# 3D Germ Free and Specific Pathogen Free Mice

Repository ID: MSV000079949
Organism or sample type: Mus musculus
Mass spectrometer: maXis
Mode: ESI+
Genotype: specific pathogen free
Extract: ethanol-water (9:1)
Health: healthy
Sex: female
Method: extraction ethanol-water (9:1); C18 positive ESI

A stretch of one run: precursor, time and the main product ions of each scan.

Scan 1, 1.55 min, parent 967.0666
STRONG, >30%:
922.0089
MEDIUM, 10-30%:
367.2462 / 596.5770 / 657.7501 / 750.8740 / 923.0212 / 924.0067
WEAK, <10%:
222.0750 / 552.9741 / 598.6666 / 694.5073 / 825.6667 / 830.5919 / 861.5359 / 895.6971 / 909.9721 / 918.1877 / 922.3546

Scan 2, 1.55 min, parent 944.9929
STRONG, >30%:
524.6409 / 597.0384 / 650.6829 / 654.6796 / 680.8604 / 689.9259 / 712.5336 / 838.6835 / 852.6494 / 945.0015
MEDIUM, 10-30%:
365.1426 / 500.9649 / 547.7557 / 606.9733 / 707.8929 / 761.8625 / 826.8552 / 894.0322

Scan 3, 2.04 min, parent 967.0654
STRONG, >30%:
922.0073
MEDIUM, 10-30%:
348.0159 / 923.0159
WEAK, <10%:
267.1116 / 299.0558 / 325.2428 / 531.0117 / 575.6866 / 614.7456 / 656.6646 / 690.6832 / 699.9819 / 779.8154 / 789.9844 / 803.8900 / 821.8954 / 922.1032 / 922.1487

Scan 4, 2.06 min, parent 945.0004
STRONG, >30%:
115.0419 / 142.9038 / 458.7118 / 476.8540 / 575.0859 / 578.9345 / 613.8096 / 616.6841 / 658.4131 / 689.8425 / 795.0659 / 824.2965 / 852.8063 / 855.6880 / 864.2220 / 868.1593 / 940.9755 / 944.9944

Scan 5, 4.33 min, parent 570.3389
STRONG, >30%:
184.0744
MEDIUM, 10-30%:
87.1027 / 185.0803 / 257.9488 / 413.2694
WEAK, <10%:
98.9868 / 124.9963 / 136.0747 / 149.0106 / 230.1030 / 267.1214 / 283.9342 / 343.2413 / 358.0741 / 410.0792 / 422.0809 / 429.0809 / 431.2330

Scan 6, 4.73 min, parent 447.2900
STRONG, >30%:
447.2945
MEDIUM, 10-30%:
123.1188 / 132.9692 / 231.0672 / 256.0368 / 273.0146 / 277.9735 / 285.1816 / 312.9854 / 336.1850 / 349.0143 / 381.1464 / 430.8782
WEAK, <10%:
223.0329 / 229.0760 / 355.2361 / 414.4463 / 435.1138

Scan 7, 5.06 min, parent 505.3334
STRONG, >30%:
505.3328
MEDIUM, 10-30%:
97.0601 / 184.0733 / 215.0605 / 221.0159 / 274.1293 / 284.1186 / 317.8787 / 344.9562 / 348.1534 / 375.1935 / 377.1212 / 397.0180 / 404.1714 / 438.8122 / 488.0491 / 492.6004 / 493.3022

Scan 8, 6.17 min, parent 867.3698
STRONG, >30%:
453.1650 / 454.1694
MEDIUM, 10-30%:
437.1931 / 455.1704
WEAK, <10%:
209.1837 / 258.2303 / 284.1223 / 299.1320 / 356.1102 / 398.2274 / 453.2502 / 454.2448 / 456.1651 / 493.0953 / 552.9752 / 667.5351 / 703.5695 / 810.2503

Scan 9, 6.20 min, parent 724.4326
STRONG, >30%:
437.1945 / 438.2003
MEDIUM, 10-30%:
97.9906 / 119.9567 / 152.1108 / 179.1019 / 242.0443 / 270.7336 / 399.1042 / 439.1996 / 481.0221 / 513.1359 / 543.2761 / 568.0673 / 581.0559 / 607.0867 / 614.9830 / 643.1957

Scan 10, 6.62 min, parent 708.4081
STRONG, >30%:
184.0730
MEDIUM, 10-30%:
143.0132 / 184.0990 / 313.2701 / 359.2640 / 369.2722 / 388.2542 / 391.2574 / 449.4147 / 524.2818 / 547.3842 / 591.2585 / 592.2352 / 624.9510 / 694.1937 / 708.4063
WEAK, <10%:
207.0070 / 391.9290

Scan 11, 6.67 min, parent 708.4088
STRONG, >30%:
184.0739 / 184.0963
MEDIUM, 10-30%:
161.1329 / 176.0767 / 191.1083 / 209.0915 / 309.2340 / 313.2806 / 331.0224 / 334.9908 / 354.6746 / 371.1532 / 391.2387 / 425.2154 / 496.3844 / 519.3052 / 551.1437 / 693.3828

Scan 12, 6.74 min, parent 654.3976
STRONG, >30%:
184.0724
MEDIUM, 10-30%:
86.0927 / 185.0760
WEAK, <10%:
98.1028 / 106.0688 / 147.1409 / 155.0100 / 157.9267 / 186.0799 / 199.0735 / 436.0142 / 454.9647 / 481.2922 / 496.3377 / 618.3733 / 637.3657 / 652.3796 / 654.3890

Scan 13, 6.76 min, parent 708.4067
STRONG, >30%:
184.0737
MEDIUM, 10-30%:
104.1105 / 164.9528 / 185.0785 / 300.9049 / 303.1019 / 317.1030 / 327.1278 / 360.2178 / 391.2432 / 393.2444 / 395.2692 / 449.1983 / 474.2188 / 515.2496 / 515.3309 / 551.3723 / 708.4169

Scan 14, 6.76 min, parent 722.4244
STRONG, >30%:
184.0724
MEDIUM, 10-30%:
124.9982 / 135.0772 / 151.1512 / 185.0747 / 208.1067 / 307.1158 / 351.2238 / 366.2567 / 371.1694 / 397.2358 / 413.2355 / 439.2536 / 456.9554 / 459.1379 / 501.3524 / 541.3085 / 561.3451

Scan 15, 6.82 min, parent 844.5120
STRONG, >30%:
184.0746 / 518.3188 / 519.3191
MEDIUM, 10-30%:
104.1075 / 105.1211 / 159.0754 / 184.1033 / 459.2473 / 520.3245 / 842.4930
WEAK, <10%:
77.0354 / 117.0893 / 185.0729 / 349.1891 / 496.3451 / 550.0989 / 661.6080 / 816.4061

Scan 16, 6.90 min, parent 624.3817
STRONG, >30%:
184.0739
MEDIUM, 10-30%:
86.0992 / 622.0192 / 622.3723
WEAK, <10%:
125.0080 / 146.9793 / 185.0780 / 186.0771 / 203.0052 / 217.0384 / 251.2029 / 265.0009 / 288.1433 / 312.0999 / 333.9073 / 440.3248 / 465.3175 / 622.0923

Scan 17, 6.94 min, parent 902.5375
STRONG, >30%:
184.0735
MEDIUM, 10-30%:
104.1166 / 185.0815 / 245.0907 / 277.1424 / 323.1314 / 496.3410 / 535.2623 / 694.3508 / 698.3689 / 715.5460 / 882.5107 / 884.5355 / 893.6169 / 898.5188 / 899.5071 / 900.5365 / 902.5343

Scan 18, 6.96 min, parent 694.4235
STRONG, >30%:
184.0734
MEDIUM, 10-30%:
86.0954 / 435.2979 / 659.4293
WEAK, <10%:
105.0680 / 114.9119 / 155.0521 / 204.0944 / 265.0107 / 283.0186 / 307.2377 / 349.2373 / 371.1590 / 437.3251 / 439.3620 / 531.7315 / 658.4020 / 692.4052

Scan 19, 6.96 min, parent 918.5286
STRONG, >30%:
184.0720
MEDIUM, 10-30%:
83.0853 / 104.1045 / 148.0513 / 339.2830 / 357.1421 / 363.9398 / 411.3081 / 436.2758 / 450.9414 / 545.3378 / 573.2762 / 659.1074 / 666.3895 / 701.6823 / 788.2485 / 874.4265 / 918.5276

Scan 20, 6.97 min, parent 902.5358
STRONG, >30%:
184.0725 / 902.5275
MEDIUM, 10-30%:
92.9009 / 131.8530 / 160.1805 / 244.7889 / 441.2432 / 463.2404 / 524.2680 / 543.6744 / 544.3321 / 552.3062 / 606.3715 / 626.2336 / 704.3755 / 765.7031 / 802.4034 / 900.5407

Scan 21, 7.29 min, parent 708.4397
STRONG, >30%:
184.0730
MEDIUM, 10-30%:
185.0778 / 658.4152
WEAK, <10%:
56.9647 / 95.8575 / 104.1045 / 149.0568 / 162.1666 / 177.1096 / 195.0942 / 252.1280 / 317.2136 / 319.2580 / 342.2186 / 472.1748 / 568.3894 / 658.5820 / 688.4133

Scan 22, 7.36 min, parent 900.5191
STRONG, >30%:
184.0738 / 898.5027 / 900.5233
MEDIUM, 10-30%:
185.0829 / 187.0792 / 209.0312 / 223.1103 / 293.1591 / 384.1797 / 398.2430 / 400.1851 / 534.3063 / 718.4630 / 765.3074 / 798.4557 / 882.5063 / 884.5272 / 884.5819

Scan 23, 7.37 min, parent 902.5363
STRONG, >30%:
184.0738 / 900.5206
MEDIUM, 10-30%:
77.0843 / 78.9224 / 141.0115 / 176.0687 / 185.0820 / 197.1040 / 354.2965 / 478.1966 / 496.3378 / 500.3737 / 537.3339 / 641.3315 / 670.4495 / 720.4302 / 808.4850 / 898.5355

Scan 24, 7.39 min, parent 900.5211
STRONG, >30%:
184.0721
MEDIUM, 10-30%:
104.1085 / 113.0000 / 163.9638 / 185.0745 / 185.1024 / 412.7083 / 476.3467 / 494.2653 / 508.2932 / 580.3564 / 667.4420 / 882.4779 / 884.5391 / 897.4063 / 898.5012 / 900.5240
WEAK, <10%:
238.0805

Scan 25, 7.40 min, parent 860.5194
STRONG, >30%:
184.0741
MEDIUM, 10-30%:
125.0009 / 152.9554 / 184.0114 / 185.0783 / 280.1620 / 299.1215 / 349.2783 / 351.2016 / 466.3260 / 529.2959 / 701.8931 / 841.4903
WEAK, <10%:
196.1340 / 237.1061 / 605.3149 / 773.0698 / 824.4603

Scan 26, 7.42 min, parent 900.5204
STRONG, >30%:
184.0744
MEDIUM, 10-30%:
104.1064 / 125.0008 / 171.0668 / 185.0806 / 243.1309 / 341.3067 / 465.3647 / 532.2357 / 641.5125 / 692.4138 / 717.4985 / 751.4137 / 798.4568 / 808.5242 / 841.5762 / 886.5246 / 900.5258

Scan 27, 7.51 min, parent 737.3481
STRONG, >30%:
184.0718 / 283.0134 / 477.3419
MEDIUM, 10-30%:
115.0355 / 133.0908 / 283.0687 / 299.0698 / 341.3071 / 345.2109 / 349.2670 / 363.2006 / 437.3309 / 477.3211 / 478.3207 / 479.3213 / 512.3029 / 735.4480 / 737.3527

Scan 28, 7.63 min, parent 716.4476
STRONG, >30%:
184.0731
MEDIUM, 10-30%:
185.0780 / 716.4512
WEAK, <10%:
163.0131 / 226.9479 / 341.2997 / 341.3254 / 364.2621 / 385.1932 / 415.9288 / 438.2002 / 439.3425 / 445.7054 / 457.1509 / 461.3298 / 641.3918 / 671.3967 / 698.4948

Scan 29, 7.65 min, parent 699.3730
STRONG, >30%:
184.0735 / 439.3398 / 440.3448
MEDIUM, 10-30%:
81.0684 / 99.0442 / 101.0544 / 173.0826 / 183.9602 / 185.0827 / 216.0850 / 238.9806 / 346.1647 / 395.3033 / 439.4181 / 519.3370 / 563.3158 / 564.3165 / 697.4431

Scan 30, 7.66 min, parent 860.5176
STRONG, >30%:
184.0730
MEDIUM, 10-30%:
110.0757 / 185.0751 / 271.1295 / 349.3081 / 419.2438 / 429.1226 / 537.4009 / 538.4021 / 552.2131 / 560.1169 / 665.3024 / 821.0077 / 858.4924 / 860.5258
WEAK, <10%:
155.0126 / 330.2706 / 534.2926

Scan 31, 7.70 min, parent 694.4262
STRONG, >30%:
184.0735
MEDIUM, 10-30%:
185.0765 / 367.2199 / 439.3388 / 694.4268
WEAK, <10%:
109.0997 / 124.9987 / 176.0740 / 332.0757 / 345.2443 / 347.2159 / 357.2361 / 371.2535 / 453.2577 / 463.2490 / 506.3589 / 577.9741 / 677.3799

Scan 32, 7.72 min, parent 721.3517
STRONG, >30%:
184.0738 / 283.0211 / 461.3206
MEDIUM, 10-30%:
175.0785 / 311.1248 / 347.2147 / 365.0977 / 365.2458 / 372.1544 / 407.3752 / 421.2326 / 425.2484 / 440.3384 / 462.3291 / 479.3471 / 682.3584 / 684.4140 / 721.3491

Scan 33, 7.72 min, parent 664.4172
STRONG, >30%:
184.0725
MEDIUM, 10-30%:
185.0771
WEAK, <10%:
86.0928 / 186.0936 / 215.0927 / 369.2457 / 479.3801 / 485.3307 / 664.4163

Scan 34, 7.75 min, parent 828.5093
STRONG, >30%:
184.0732 / 341.3060
MEDIUM, 10-30%:
113.0742 / 171.0905 / 188.1058 / 313.2685 / 494.1245 / 503.3358 / 556.3086 / 569.3607 / 570.3726 / 571.3940 / 632.3432 / 689.4786 / 804.2357 / 812.5251 / 813.3438 / 826.5281

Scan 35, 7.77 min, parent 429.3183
STRONG, >30%:
429.3160
MEDIUM, 10-30%:
98.9869 / 146.1156 / 149.0569 / 184.0727 / 229.1063 / 294.2357 / 324.3264 / 423.3158
WEAK, <10%:
86.0946 / 124.9965 / 140.0643 / 195.0804 / 197.0399 / 251.1559 / 283.2282 / 325.3293 / 351.8950

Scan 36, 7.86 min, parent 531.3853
STRONG, >30%:
531.3879
MEDIUM, 10-30%:
143.0147 / 154.1254 / 296.9286
WEAK, <10%:
111.0769 / 155.1042 / 164.9324 / 167.0684 / 176.9218 / 242.0474 / 282.0384 / 297.2336 / 313.9077 / 383.0351 / 387.1974 / 394.1438 / 487.2986 / 488.3391

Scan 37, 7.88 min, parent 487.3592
STRONG, >30%:
487.3578
MEDIUM, 10-30%:
109.1038 / 184.0757 / 215.1392 / 257.2630 / 403.1411
WEAK, <10%:
140.0689 / 159.0604 / 229.0550 / 235.1816 / 311.9876 / 313.2951 / 337.1882 / 367.1970 / 381.2126 / 427.1945 / 433.2129 / 469.3658

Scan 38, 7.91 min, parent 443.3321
STRONG, >30%:
443.3316
MEDIUM, 10-30%:
184.0822
WEAK, <10%:
79.0523 / 87.1027 / 134.1041 / 135.0796 / 148.0997 / 183.0258 / 195.0945 / 201.0502 / 216.9859 / 249.8438 / 271.1393 / 293.2272 / 318.2191 / 334.3217 / 360.2708 / 404.1955

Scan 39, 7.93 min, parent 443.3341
STRONG, >30%:
443.3309
MEDIUM, 10-30%:
123.1167 / 133.0954 / 163.0131 / 167.0041 / 169.0113 / 172.8681 / 184.0697 / 199.1549 / 224.1179 / 299.1695 / 347.8048 / 441.2681
WEAK, <10%:
125.0942 / 164.0172 / 217.1615 / 382.9299 / 427.2917

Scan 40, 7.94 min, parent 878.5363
STRONG, >30%:
184.0721
MEDIUM, 10-30%:
104.1125 / 125.0008 / 185.0773 / 186.0776 / 277.2118 / 336.9144 / 341.3020 / 363.2461 / 477.2928 / 541.0125 / 610.3772 / 674.4288 / 734.4105 / 852.9054 / 875.5837 / 876.5239 / 878.5424

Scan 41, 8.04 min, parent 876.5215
STRONG, >30%:
184.0739
MEDIUM, 10-30%:
241.1224 / 341.3081 / 478.3819 / 854.5491 / 876.5185
WEAK, <10%:
77.9717 / 124.9297 / 165.0907 / 242.9512 / 479.3329 / 490.2252 / 669.9656 / 670.4133 / 683.4619 / 715.4554 / 858.4960 / 874.5821

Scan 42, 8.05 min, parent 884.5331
STRONG, >30%:
184.0730
MEDIUM, 10-30%:
183.8819 / 348.9104 / 482.2870 / 670.4236
WEAK, <10%:
185.0814 / 199.0819 / 203.1781 / 297.0964 / 347.2527 / 499.2892 / 500.3781 / 589.1768 / 628.3893 / 786.3743 / 816.3035 / 828.5599 / 882.5064

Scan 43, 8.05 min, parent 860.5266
STRONG, >30%:
184.0745 / 185.0766
MEDIUM, 10-30%:
86.0945 / 137.0551 / 211.1314 / 291.2663 / 326.1255 / 369.1422 / 413.3019 / 419.1987 / 537.3844 / 746.4540 / 817.1273 / 826.5090 / 844.4853 / 855.5241 / 857.5829 / 860.5303

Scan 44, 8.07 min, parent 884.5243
STRONG, >30%:
184.0723
MEDIUM, 10-30%:
81.0504 / 136.0470 / 151.0730 / 207.1071 / 286.9805 / 489.3454 / 500.8673 / 537.3925 / 621.3929 / 699.4250 / 783.3893 / 791.4663 / 850.5449 / 866.4999 / 868.5499 / 869.6071 / 882.5886

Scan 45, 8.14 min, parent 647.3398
STRONG, >30%:
184.0723 / 647.3401
WEAK, <10%:
119.0874 / 131.0008 / 135.0403 / 139.0076 / 149.1297 / 243.2829 / 291.2868 / 337.2540 / 342.1855 / 378.2919 / 382.1758 / 439.3330 / 466.3647 / 555.4877 / 563.0940 / 628.3726

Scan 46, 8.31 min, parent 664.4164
STRONG, >30%:
184.0724
MEDIUM, 10-30%:
97.0992 / 172.1135 / 226.1759 / 239.1212 / 250.1800 / 349.2632 / 349.8578 / 379.1543 / 661.4670 / 662.4463
WEAK, <10%:
83.0128 / 166.0908 / 211.0910 / 242.2854 / 371.1346 / 385.1620 / 569.3847

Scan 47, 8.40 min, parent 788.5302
STRONG, >30%:
184.0717
MEDIUM, 10-30%:
185.0851 / 378.3380 / 786.5091
WEAK, <10%:
51.9835 / 109.0996 / 179.1011 / 208.0980 / 267.9994 / 271.0245 / 313.1754 / 395.3521 / 475.3058 / 526.2769 / 538.4032 / 641.3564 / 645.4847 / 786.6027

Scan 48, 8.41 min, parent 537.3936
STRONG, >30%:
537.3930
MEDIUM, 10-30%:
135.1188 / 140.0689 / 184.0706 / 185.0698 / 189.0227 / 189.1484 / 255.0296 / 283.2648 / 337.0896 / 360.6820 / 396.9506 / 411.2113 / 493.2845
WEAK, <10%:
275.1604 / 277.2086 / 388.3403 / 535.4095

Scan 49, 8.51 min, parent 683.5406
STRONG, >30%:
353.2669
MEDIUM, 10-30%:
86.0946 / 107.0662 / 117.0721 / 137.0202 / 155.0175 / 184.0748 / 184.8860 / 294.2117 / 351.2506 / 351.3170 / 352.2902 / 354.2704 / 370.2316 / 411.3122 / 525.2198 / 623.0690 / 628.4045

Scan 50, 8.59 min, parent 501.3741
STRONG, >30%:
501.3761
MEDIUM, 10-30%:
165.1187 / 184.0677 / 221.1310 / 235.9105 / 355.2247 / 499.2933
WEAK, <10%:
93.9615 / 107.0496 / 113.0570 / 137.0480 / 212.2361 / 243.1617 / 260.1370 / 317.1983 / 357.2319 / 386.2744 / 461.2740

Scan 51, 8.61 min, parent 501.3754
STRONG, >30%:
501.3739
MEDIUM, 10-30%:
95.0824 / 117.0870 / 135.0795 / 277.8640 / 301.0944 / 311.2820 / 458.2861
WEAK, <10%:
125.0652 / 137.0597 / 184.0759 / 218.1556 / 229.1240 / 255.0294 / 316.1584 / 345.0002 / 484.3406 / 485.4875

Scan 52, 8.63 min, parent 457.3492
STRONG, >30%:
457.3479
MEDIUM, 10-30%:
141.0493 / 235.8130 / 320.2719
WEAK, <10%:
101.0204 / 104.0659 / 139.1341 / 184.0806 / 185.9904 / 205.0553 / 239.0106 / 245.0253 / 302.1475 / 338.2000 / 339.2682 / 372.3687 / 397.2873 / 409.8781

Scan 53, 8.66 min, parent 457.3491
STRONG, >30%:
457.3525
MEDIUM, 10-30%:
105.0375 / 135.0864 / 184.0738 / 195.0969 / 257.2725 / 267.1800 / 283.2681 / 300.1501 / 325.1713 / 354.2253 / 400.3281 / 455.3124
WEAK, <10%:
176.0581 / 180.8111 / 311.1735 / 440.1497 / 453.0036

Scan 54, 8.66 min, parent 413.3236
STRONG, >30%:
413.3229
MEDIUM, 10-30%:
77.9664 / 125.0008 / 129.0694 / 160.0748 / 208.0866 / 269.1298
WEAK, <10%:
80.9449 / 125.0675 / 139.1106 / 158.1016 / 184.0679 / 209.0713 / 233.1556 / 281.9515 / 301.1566 / 333.1704 / 411.3110

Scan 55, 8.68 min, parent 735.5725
STRONG, >30%:
184.0734 / 379.2793 / 380.2875
MEDIUM, 10-30%:
159.1155 / 163.1223 / 164.1165 / 287.0209 / 348.1089 / 353.0068 / 377.2646 / 379.3180 / 431.2043 / 445.2859 / 544.9868 / 678.3527 / 733.5424
WEAK, <10%:
329.2777 / 455.2743

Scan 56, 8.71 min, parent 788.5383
STRONG, >30%:
184.0724
MEDIUM, 10-30%:
49.0715 / 185.0775 / 313.2659 / 322.0923 / 786.5856
WEAK, <10%:
104.1065 / 130.8483 / 272.0957 / 272.1219 / 273.1329 / 277.2416 / 361.2749 / 395.3403 / 451.0300 / 464.3233 / 731.4361 / 786.4988

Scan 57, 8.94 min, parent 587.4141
STRONG, >30%:
587.4142
MEDIUM, 10-30%:
109.0997 / 115.0847 / 159.1181 / 200.9488 / 220.0920 / 346.9641 / 352.9473 / 364.2511 / 377.2334 / 419.2723 / 440.7717 / 444.3513 / 495.2072 / 567.1439 / 571.3649 / 584.4045
WEAK, <10%:
164.9197

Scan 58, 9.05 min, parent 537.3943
STRONG, >30%:
537.3937
WEAK, <10%:
159.0352 / 172.0587 / 218.9167 / 233.1101 / 251.0485 / 277.1356 / 282.2762 / 283.2546 / 283.9710 / 284.2994 / 300.3120 / 309.0975 / 343.0057 / 421.2442 / 423.2866 / 497.2950 / 535.3430

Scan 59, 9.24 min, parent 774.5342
STRONG, >30%:
184.0729
MEDIUM, 10-30%:
119.0852 / 124.9998 / 184.1058 / 185.0739 / 208.0006 / 340.3016 / 352.1521 / 406.3242 / 413.2563 / 416.1722 / 505.2366 / 566.1214 / 584.9962 / 615.4804 / 631.4927 / 631.5562 / 696.4579

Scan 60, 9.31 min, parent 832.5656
STRONG, >30%:
184.0728
MEDIUM, 10-30%:
185.0750 / 828.5497 / 832.5732
WEAK, <10%:
149.0981 / 186.0774 / 193.1610 / 197.0816 / 208.0035 / 230.1182 / 283.9209 / 374.2085 / 406.1841 / 500.0625 / 789.4241 / 829.4071 / 829.5312 / 830.5544

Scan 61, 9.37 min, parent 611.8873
STRONG, >30%:
87.0442 / 107.0846 / 139.0752 / 165.0371 / 203.1306 / 221.1430 / 310.3010 / 337.1042 / 533.3508 / 568.3323 / 609.3670 / 611.8896
MEDIUM, 10-30%:
158.0891 / 284.8126 / 374.3199 / 399.2589 / 548.9803 / 570.2294

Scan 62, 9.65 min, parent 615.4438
STRONG, >30%:
615.4437
MEDIUM, 10-30%:
87.0434 / 124.0803 / 175.1442 / 177.1161 / 227.1307 / 441.3143 / 594.3900
WEAK, <10%:
164.9197 / 185.1186 / 295.1809 / 417.3411 / 473.3320 / 475.1414 / 508.2663 / 525.2928 / 542.0305 / 596.5680

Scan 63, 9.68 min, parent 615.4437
STRONG, >30%:
615.4418
MEDIUM, 10-30%:
87.0429 / 130.0968 / 143.0727 / 175.0337 / 178.1109 / 200.8670 / 206.8955 / 242.8397 / 247.1271 / 301.1498 / 311.2964 / 371.1539 / 372.2346 / 467.3783 / 469.2022 / 613.3818 / 613.9431

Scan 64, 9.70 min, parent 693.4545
STRONG, >30%:
437.2121 / 693.4551
MEDIUM, 10-30%:
211.0958 / 211.1258 / 228.1324 / 242.8490 / 313.2108 / 503.3085 / 691.4601 / 691.5103
WEAK, <10%:
183.0688 / 184.0761 / 193.0864 / 203.1272 / 265.0659 / 360.0677 / 437.2558 / 691.5985

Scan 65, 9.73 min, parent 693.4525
STRONG, >30%:
693.4534
MEDIUM, 10-30%:
184.0761 / 211.1344 / 437.2215 / 438.2253 / 691.4554
WEAK, <10%:
102.1263 / 107.0867 / 125.0987 / 146.9095 / 211.0952 / 227.1349 / 505.3482 / 533.3418 / 535.9525 / 611.3699 / 680.4617 / 690.4593

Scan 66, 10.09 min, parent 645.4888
STRONG, >30%:
645.4891
MEDIUM, 10-30%:
89.0578 / 117.0909 / 230.1483 / 232.8977 / 249.1467 / 403.2288 / 496.4196 / 625.4478
WEAK, <10%:
53.0017 / 148.1093 / 244.1579 / 261.1931 / 335.2527 / 342.7739 / 438.3375 / 476.4940 / 525.8576

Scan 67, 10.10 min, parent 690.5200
STRONG, >30%:
686.4400 / 687.4418 / 690.5206
MEDIUM, 10-30%:
188.9106 / 190.9049 / 205.0069 / 209.0109 / 247.0926 / 251.9880 / 278.1857 / 285.2555 / 290.8254 / 294.1673 / 332.8874 / 383.2450 / 421.1423 / 536.2284 / 688.4467

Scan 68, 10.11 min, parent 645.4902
STRONG, >30%:
645.4908
MEDIUM, 10-30%:
87.0470 / 140.0688 / 140.9572 / 177.1253 / 190.9048 / 211.0390 / 227.0766 / 227.1305 / 242.2792 / 245.1404 / 307.1679 / 392.2121 / 487.2148 / 522.1716 / 570.5473 / 587.5421 / 643.5531

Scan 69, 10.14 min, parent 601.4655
STRONG, >30%:
601.4642
WEAK, <10%:
56.9242 / 93.0696 / 133.0884 / 209.1086 / 265.0268 / 289.1565 / 292.0096 / 327.9263 / 351.2348 / 357.1419 / 405.3589 / 433.3533 / 485.2204 / 519.9029 / 580.6529 / 593.3818 / 599.4473

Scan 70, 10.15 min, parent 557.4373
STRONG, >30%:
557.4360
MEDIUM, 10-30%:
108.0928
WEAK, <10%:
121.1045 / 137.1365 / 161.0924 / 181.9488 / 182.9127 / 191.1548 / 233.9059 / 242.8426 / 286.8692 / 327.1960 / 338.1450 / 355.1574 / 425.5061 / 500.3867 / 523.3032 / 555.3886

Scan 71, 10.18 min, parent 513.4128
STRONG, >30%:
513.4102
MEDIUM, 10-30%:
283.2592
WEAK, <10%:
109.0996 / 154.0611 / 243.8566 / 284.2759 / 295.1465 / 299.0937 / 308.2697 / 325.1676 / 379.7970 / 399.2031 / 449.4650 / 453.2870 / 469.3148 / 471.0810 / 473.2796 / 505.9649

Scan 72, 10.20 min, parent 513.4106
STRONG, >30%:
513.4097
WEAK, <10%:
87.0452 / 111.0853 / 135.0034 / 142.0497 / 147.9111 / 155.0670 / 171.0097 / 182.0992 / 218.9316 / 235.2122 / 263.8730 / 287.1524 / 336.8125 / 344.8751 / 411.2841 / 428.4598 / 440.8968

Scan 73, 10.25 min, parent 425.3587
STRONG, >30%:
425.3573
MEDIUM, 10-30%:
59.0066 / 91.0517 / 118.9810 / 135.1210 / 167.1479 / 171.0745 / 188.0264 / 193.1194 / 195.0940 / 224.9995 / 227.1904 / 366.7588 / 380.3899 / 381.3287
WEAK, <10%:
172.9908 / 180.0740 / 397.0019

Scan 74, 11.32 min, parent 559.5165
STRONG, >30%:
515.3133 / 559.5165
MEDIUM, 10-30%:
120.9867 / 132.9855 / 184.8853 / 227.1219 / 246.9993 / 280.0459 / 311.1670 / 317.1767 / 383.2728 / 411.2845 / 493.2649 / 503.4561 / 505.2374 / 513.4606 / 514.3348 / 557.4906
